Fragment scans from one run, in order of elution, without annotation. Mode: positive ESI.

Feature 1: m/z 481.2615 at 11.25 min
116.0834 68
122.0324 75
130.0884 97
153.1304 55
163.1583 61
171.1088 68
173.0776 83
173.1064 57
177.0516 83
177.1072 55
184.8911 87
194.0795 67
195.7724 71
198.8438 65
201.9024 78
228.9045 61
254.0988 79
264.1212 68
267.1667 68
277.1320 61
291.1945 78
298.0114 65
300.8125 79
303.1878 76
310.9204 75
315.9247 62
344.2320 62
348.7870 72
373.2159 55
380.0284 78
424.3410 62
433.2981 61
441.3041 57
477.2953 85
479.4430 71
481.2614 999

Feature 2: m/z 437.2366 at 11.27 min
130.0840 105
149.0308 71
157.1788 44
162.0204 53
165.1041 42
165.1654 35
177.0492 57
182.9509 44
184.8883 214
184.9162 39
185.8933 51
199.1440 36
203.0198 32
205.1240 49
240.1461 39
252.8754 125
253.8773 64
303.1224 34
314.8200 54
346.7833 42
347.1891 60
353.2079 69
358.3031 51
367.6649 62
373.2086 40
373.3046 45
381.3902 62
393.2313 43
399.3176 32
430.4811 35
435.3481 37
437.2364 999

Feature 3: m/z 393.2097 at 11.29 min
98.9581 73
126.9762 52
130.1042 80
137.9648 92
149.0216 64
151.0284 70
158.0771 100
158.9918 47
165.0886 97
172.0921 106
172.1140 51
180.0318 77
184.8884 285
185.8841 64
186.1181 71
203.9071 55
212.2074 60
219.1375 86
221.1933 52
253.1409 68
254.2268 55
255.2135 62
257.1065 57
261.1324 80
289.2812 60
309.1739 64
313.1572 71
318.1403 81
341.1813 86
346.7777 71
351.1409 83
391.2117 67
391.3100 77
391.3611 73
393.2100 999

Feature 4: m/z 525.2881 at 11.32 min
159.0984 55
162.9066 67
172.0929 72
182.8916 56
184.8887 309
185.8931 56
186.9108 54
188.0070 69
189.0885 86
202.0691 91
217.0737 56
219.1757 74
230.8636 70
252.8791 147
265.0978 61
266.8354 72
284.8135 65
285.2786 65
286.8116 80
290.8521 59
295.8226 59
299.1173 55
305.2368 59
314.9890 55
320.8727 72
321.2003 61
334.9389 61
346.2893 62
346.8111 65
447.4850 55
465.3458 65
478.9991 62
481.2797 59
507.1487 76
523.2740 116
525.2868 999

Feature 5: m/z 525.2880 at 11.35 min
95.0872 55
107.9821 83
120.9850 65
130.0883 84
132.0774 80
162.9095 45
172.0956 67
184.8863 143
184.9159 42
185.8930 59
186.8890 42
211.1199 59
224.0226 60
233.1100 57
252.1329 65
252.8794 73
267.8103 57
271.1616 61
280.1148 45
282.1579 57
294.2144 44
315.8150 58
320.8725 54
327.8787 59
346.7840 66
348.7868 47
381.3392 50
390.7792 45
393.2153 50
457.1575 48
474.3162 47
488.2137 52
500.1891 57
522.6123 98
523.5975 136
525.2881 999

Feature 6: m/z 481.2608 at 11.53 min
136.0684 55
144.9839 75
146.9942 71
156.9842 64
158.0795 61
172.1373 110
173.0094 87
188.0266 89
207.0984 72
209.0655 79
211.0822 61
215.0632 69
218.1496 58
219.1078 65
228.2341 80
230.9993 68
252.1253 90
266.9163 89
283.1637 62
284.0341 68
291.2180 60
295.8394 58
301.1350 61
331.8245 62
343.1703 65
357.0392 58
369.6679 79
369.8285 65
390.2290 64
396.8895 65
398.7529 94
434.9916 57
435.1368 61
435.4851 78
450.3864 103
481.2615 999

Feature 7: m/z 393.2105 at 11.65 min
50.9577 79
104.9914 109
121.1008 88
123.1173 84
136.0475 100
162.9068 83
173.0094 112
173.0983 98
177.0488 90
184.8860 95
184.9050 77
184.9888 115
197.1346 71
200.8612 79
205.8844 96
216.0204 83
217.0354 72
226.0381 129
231.1291 110
236.8271 88
242.9972 93
247.8458 69
254.0966 74
261.2118 74
270.8766 88
273.0632 67
273.0993 76
302.8760 90
313.1533 84
319.1380 110
327.2381 90
327.9865 102
347.1928 96
391.1876 84
391.2955 72
393.2070 999

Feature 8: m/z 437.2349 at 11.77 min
119.0535 83
130.0816 86
135.1195 120
148.9846 80
155.0007 78
158.0796 97
162.1063 109
167.1202 89
172.0947 84
182.1236 80
184.8906 83
186.1100 96
186.8810 76
196.0646 78
199.0008 86
231.0600 83
240.0796 80
243.8784 99
248.0871 88
266.1118 89
287.8326 91
291.0453 99
293.8669 104
317.8107 84
331.2204 102
332.2559 78
334.2881 86
338.2065 80
338.9124 101
347.7965 86
356.9533 88
374.6574 81
393.1761 83
394.9439 93
395.2245 91
437.2354 999

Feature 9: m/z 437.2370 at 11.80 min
130.0882 83
141.0213 105
141.9577 116
157.0190 102
159.0806 123
172.0940 86
176.0002 140
176.9271 119
184.0868 83
184.1057 88
200.9513 88
201.1205 80
203.1213 102
208.9705 88
212.0898 93
213.1173 109
237.9511 80
244.1729 78
253.8779 83
272.9876 100
282.0708 86
285.1506 80
287.0503 86
299.0963 78
301.8804 78
313.8817 90
314.8228 85
329.8321 97
343.0339 88
343.9291 90
348.8532 92
381.0943 93
383.8116 104
412.5082 80
419.3757 99
437.2350 999

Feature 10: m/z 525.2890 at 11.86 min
100.0825 77
110.9814 99
142.9615 83
158.0597 64
165.9889 75
172.0906 66
199.0373 77
231.0902 75
244.9008 92
252.1299 70
269.1296 70
275.0249 88
290.0154 74
310.1149 86
311.0748 77
314.9786 68
315.9848 67
316.2181 75
330.1686 68
330.8371 75
331.2675 70
334.8114 79
340.8107 70
365.8032 74
371.7696 79
406.7478 67
411.8471 70
413.3047 99
446.7201 66
457.3236 92
467.0156 81
472.9971 71
513.8047 81
523.1241 85
523.3469 77
525.2885 999

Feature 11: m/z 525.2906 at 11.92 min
130.0873 92
137.0699 86
158.0798 86
165.9917 101
183.1123 89
184.9839 89
186.1157 95
200.8590 102
236.9440 87
270.9113 89
282.8953 130
286.1223 102
286.8693 89
307.0389 90
341.0020 87
347.8303 87
352.8047 93
355.1945 93
362.3748 89
371.0154 96
381.9224 93
387.8070 93
401.0634 86
406.2914 115
411.4967 89
412.3480 90
419.7638 89
420.7744 86
429.1873 93
429.8753 86
441.2755 93
451.0839 87
459.1325 130
459.8228 102
461.4483 104
525.2892 999

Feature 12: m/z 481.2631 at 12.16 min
110.0742 89
117.0920 100
129.1016 99
131.0559 89
154.2021 97
174.8980 108
192.9055 91
205.9486 92
214.9163 160
230.8870 143
230.9286 97
234.9567 100
238.0401 113
243.9184 100
246.8626 91
248.8976 171
251.9276 89
264.8736 128
266.9114 106
268.0281 116
297.0544 99
301.1400 100
314.8052 120
315.0668 136
322.3410 91
344.3090 126
347.8146 123
372.8315 97
385.0199 97
387.2933 94
397.9951 91
420.3860 100
432.9914 126
435.9789 122
452.9591 92
481.2587 999

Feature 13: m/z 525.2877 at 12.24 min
112.9014 117
142.0667 128
155.8406 131
165.1395 119
214.9185 484
230.8865 268
244.7792 126
250.9373 236
290.9535 121
295.8053 117
312.8123 157
317.8671 117
318.1506 121
324.2604 149
355.3923 115
362.8812 157
375.2459 113
379.1916 113
380.8961 191
387.8648 133
388.2016 155
395.7459 137
396.8697 126
399.7857 133
403.8201 144
404.3335 117
417.9159 113
425.0494 126
441.1138 207
443.1153 142
449.0544 128
455.7685 131
473.2560 124
480.2569 117
483.7176 121
525.2886 999

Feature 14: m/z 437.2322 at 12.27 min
64.0540 86
141.0993 97
168.1959 101
174.9023 92
178.9290 86
186.9223 157
205.0979 87
214.9175 135
228.2701 95
230.8946 124
232.9248 123
248.9066 141
288.8381 87
292.3657 91
294.8658 86
295.1881 94
295.2858 101
306.0358 88
308.9743 95
315.9207 92
317.8564 98
318.9737 99
322.8301 88
335.8377 119
336.0563 91
340.6635 86
344.8672 92
353.0241 88
353.9509 116
355.2123 101
366.9288 90
369.0490 102
373.4344 119
377.4632 87
415.1449 95
437.2339 999

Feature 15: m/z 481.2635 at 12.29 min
110.0719 195
132.9712 105
136.0790 109
156.8887 151
186.1098 112
186.8971 179
186.9230 154
188.9216 122
199.1016 108
204.9329 115
211.0852 106
214.9165 226
232.9247 166
248.9021 155
250.9369 111
266.9102 109
271.1058 105
281.8473 106
284.1279 109
294.8636 109
296.1609 106
310.1320 106
311.8637 109
323.8918 129
332.3607 102
345.6530 112
371.8650 105
381.3119 106
389.1499 123
395.1924 129
396.9687 126
398.2609 103
409.8200 103
411.8668 117
454.7930 111
481.2586 999

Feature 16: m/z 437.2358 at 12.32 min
97.9677 94
136.0742 129
162.9220 94
172.0928 263
176.9376 94
189.0636 94
214.9176 97
227.1152 99
232.9295 114
250.8244 96
256.1348 116
264.9323 96
275.8358 94
282.8792 100
282.9461 106
284.2919 108
297.0542 111
302.3606 110
303.7885 97
307.8117 108
315.7793 99
327.0006 102
330.2726 102
354.0068 94
357.0329 94
357.2945 94
357.9335 100
363.8433 119
367.8812 112
371.0142 149
377.2766 96
394.3209 103
395.0143 94
406.9234 94
426.7987 119
437.2340 999

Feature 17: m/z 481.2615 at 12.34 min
112.0351 132
129.1051 194
131.0970 132
140.9163 132
158.9285 257
161.1081 120
167.1176 130
172.0957 146
192.9154 194
206.9413 138
213.9280 148
214.9159 227
227.0976 138
230.8857 162
231.8947 174
266.9130 150
271.0710 195
274.8237 122
280.0650 124
290.0762 118
313.1044 130
319.0238 126
330.0060 132
348.1970 134
362.3137 124
369.7486 120
398.7891 142
404.4138 128
413.0439 118
416.7549 132
432.7066 118
433.3436 134
434.8636 122
465.8777 132
472.7700 138
481.2608 999

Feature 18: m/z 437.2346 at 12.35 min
118.9450 148
120.0807 177
129.1004 112
129.9682 118
132.0821 112
174.8999 168
204.9331 112
212.0974 112
213.0509 123
217.8740 118
229.0730 125
232.9297 121
250.9374 123
255.9031 120
266.1313 120
271.1584 125
296.1681 125
296.9040 118
313.1783 114
318.7930 109
324.7692 111
327.9437 143
331.1806 109
336.3199 148
336.8406 121
339.8682 123
342.0154 148
355.2015 145
358.3555 132
363.0405 116
392.9712 118
394.0319 112
396.4821 120
402.2182 111
430.7406 127
437.2346 999

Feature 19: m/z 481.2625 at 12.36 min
161.0933 133
161.8738 141
165.9841 127
172.0987 126
174.9012 204
176.9039 127
179.0653 143
179.8855 146
188.9222 120
195.1225 124
200.1329 120
214.9152 152
220.9040 207
230.8901 304
273.1725 129
276.0813 137
294.1878 120
317.0746 120
318.8292 146
328.8882 122
336.6954 126
337.8636 127
346.3723 120
385.7392 141
391.2715 167
394.4077 143
400.9443 120
419.8659 120
426.8270 139
432.7695 122
433.0466 137
435.7354 129
441.7394 133
455.5450 164
464.3440 175
481.2631 999

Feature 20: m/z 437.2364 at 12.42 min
96.0784 160
110.0714 190
139.0879 144
153.1452 167
170.0418 140
172.1107 197
183.1470 140
192.9209 146
193.0148 176
197.1265 149
198.0430 153
202.8977 140
207.0043 146
208.1040 146
215.0634 183
240.0812 187
254.1318 144
259.8582 153
267.1212 140
278.7891 151
301.8015 142
305.7859 146
315.3526 165
326.0601 149
329.8616 140
330.0854 140
336.8005 142
345.2396 217
363.1693 153
370.0124 144
383.7071 146
397.9361 146
401.8157 149
407.2129 144
410.3437 144
437.2360 999

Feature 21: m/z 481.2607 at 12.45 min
114.9064 118
120.0773 110
145.0608 110
156.8923 106
158.9256 103
167.1049 104
173.0961 103
174.9033 226
182.1237 120
188.0624 116
188.9193 113
210.9239 125
220.9329 111
228.1655 104
245.2246 110
264.8762 103
299.0283 111
307.8788 113
315.9568 115
317.3788 115
318.7898 164
338.7810 110
360.7908 113
367.2305 116
367.7297 118
368.4238 125
373.8962 120
374.8435 108
394.0165 113
396.1580 103
405.0660 130
417.2383 106
425.2100 111
452.3638 144
467.4413 106
481.2628 999

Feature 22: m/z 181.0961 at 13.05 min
89.0568 96
91.0506 73
93.9741 77
95.9753 205
96.0802 105
96.9349 91
97.9692 999
100.9364 100
107.9448 109
112.9542 95
113.9637 200
114.9530 109
116.9694 103
117.9356 103
118.9422 155
125.9642 93
126.9760 103
127.0522 150
127.9657 77
130.9625 84
132.0499 121
134.0907 95
135.0892 73
137.9623 80
138.9634 114
139.9671 137
140.9610 78
141.9182 102
141.9608 139
142.0738 91
151.0098 141
151.0392 116
153.1007 107
155.9746 87
160.0549 137
172.1216 112

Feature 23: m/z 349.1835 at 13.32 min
136.0800 99
139.9800 128
140.0369 106
140.1447 128
144.9888 100
147.0546 133
152.0720 122
154.9907 115
155.0978 121
170.0935 115
173.0121 106
184.0843 122
212.9869 117
215.1012 104
218.8696 110
227.0106 155
228.9315 100
229.0338 126
241.0862 108
261.8903 133
262.1413 115
264.1340 113
267.0452 110
267.0745 214
275.1178 115
276.8737 100
280.8005 108
281.0558 225
283.0801 137
285.0936 137
310.0411 119
327.1700 110
332.1614 100
334.6768 126
347.1849 186
349.1841 999

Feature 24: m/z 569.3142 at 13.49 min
110.0724 84
115.0898 91
136.0733 76
158.0848 94
167.0921 76
173.9943 73
181.1325 72
199.1525 96
217.1443 87
244.1332 83
283.9610 91
284.1048 76
319.8306 72
320.2324 84
331.2208 79
335.1831 79
357.7503 90
368.9429 89
379.9359 76
382.4197 74
393.3106 92
395.9009 73
401.2465 73
404.9101 73
426.3955 79
432.3102 80
437.7332 76
440.2196 85
440.3447 99
451.4394 83
457.2220 73
500.8926 96
502.3528 83
516.2864 81
517.1313 102
569.3155 999

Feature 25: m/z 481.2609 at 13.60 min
78.0376 94
116.0683 81
137.0975 86
148.1122 79
172.0955 151
208.9706 86
214.9116 85
227.1124 90
232.9702 87
235.0715 82
258.8623 97
266.1245 78
269.1586 145
276.0408 90
277.9928 87
279.0610 78
280.1745 89
284.9930 101
290.1267 86
295.0706 82
297.9122 112
301.1454 91
331.2092 128
335.1307 81
335.4080 87
342.9972 78
356.7050 141
356.8440 81
378.3830 79
382.4539 89
396.2007 82
410.4157 83
420.8468 85
437.4744 85
457.3485 93
481.2612 999

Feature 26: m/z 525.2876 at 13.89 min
136.0777 78
140.0671 86
141.9957 74
144.0640 100
145.0965 84
158.9029 73
163.0820 82
172.0975 135
185.1268 111
209.0972 92
265.0977 74
272.1609 86
292.9882 79
296.8936 87
299.1619 78
305.8726 77
321.1076 75
331.8862 91
336.6800 77
349.9052 92
350.8056 78
365.9892 75
369.3739 83
385.1451 88
388.0608 79
390.1625 78
401.9350 83
408.1198 100
439.8686 79
442.1395 80
455.3444 91
462.1608 82
463.5421 112
465.1227 143
501.0875 79
525.2877 999

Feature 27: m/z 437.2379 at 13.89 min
129.1014 110
142.9638 90
150.9978 86
151.0173 108
156.0740 102
158.0845 96
172.0965 96
174.9945 90
183.1120 94
192.0741 90
194.9372 97
210.1102 80
210.1679 102
211.9497 91
212.1378 85
213.1523 99
222.9884 94
237.9820 116
243.0873 83
250.1097 88
259.0576 137
261.0964 82
267.1666 93
282.1078 82
289.1053 85
295.2003 82
296.9278 83
319.9723 88
349.0542 82
362.0147 83
369.2058 83
372.2026 90
378.7970 83
379.0988 101
412.0728 97
437.2350 999

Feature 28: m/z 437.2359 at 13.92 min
110.0670 125
124.0853 98
143.0042 102
154.9981 89
156.9768 102
158.0870 109
159.0831 109
162.0505 100
187.0086 116
188.0702 120
215.1158 93
217.1409 104
231.1595 93
240.1827 97
243.1306 130
249.1401 109
254.1031 97
270.9521 91
272.9517 91
274.9620 91
285.0266 100
285.1039 93
299.0587 104
300.9846 98
310.1916 148
319.9047 97
330.0491 102
332.8465 100
347.0552 109
354.9428 95
357.8211 91
379.8229 109
395.0147 139
415.1653 130
420.7165 141
437.2354 999

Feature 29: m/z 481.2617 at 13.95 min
110.0743 75
150.9368 68
153.0714 74
156.8175 65
170.1221 75
172.0999 253
178.0263 80
179.0063 73
204.9245 72
208.0896 78
211.1402 72
212.0944 65
220.9184 73
245.0562 92
249.1496 69
250.0729 104
257.1128 69
263.0836 70
267.0432 73
275.1237 72
312.1624 69
326.8035 67
335.1026 107
338.8940 102
341.1593 65
356.0411 65
357.1635 68
387.8964 79
393.0972 88
403.2633 83
413.1833 95
413.4460 67
451.7251 85
464.9771 74
473.3558 67
481.2609 999

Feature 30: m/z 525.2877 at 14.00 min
110.0702 104
163.9032 106
166.9713 96
182.0297 101
186.1106 101
210.1623 96
219.0346 93
232.0491 104
241.8988 123
243.0937 88
252.9671 99
253.0367 120
254.0907 112
255.0971 106
272.0267 90
281.0240 106
287.0306 161
291.9244 106
296.2503 90
299.0487 91
304.0470 98
307.1153 88
313.2031 90
314.1219 91
316.0414 101
316.1474 106
341.2256 110
360.8850 99
391.2079 90
437.1051 93
465.1617 102
465.2775 99
479.0690 102
483.2768 99
491.2099 118
525.2882 999

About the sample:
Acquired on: maXis
Run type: blank
Study: Cave Bacteria Metabolic Profiling
Tags: Cave Bacteria
MassIVE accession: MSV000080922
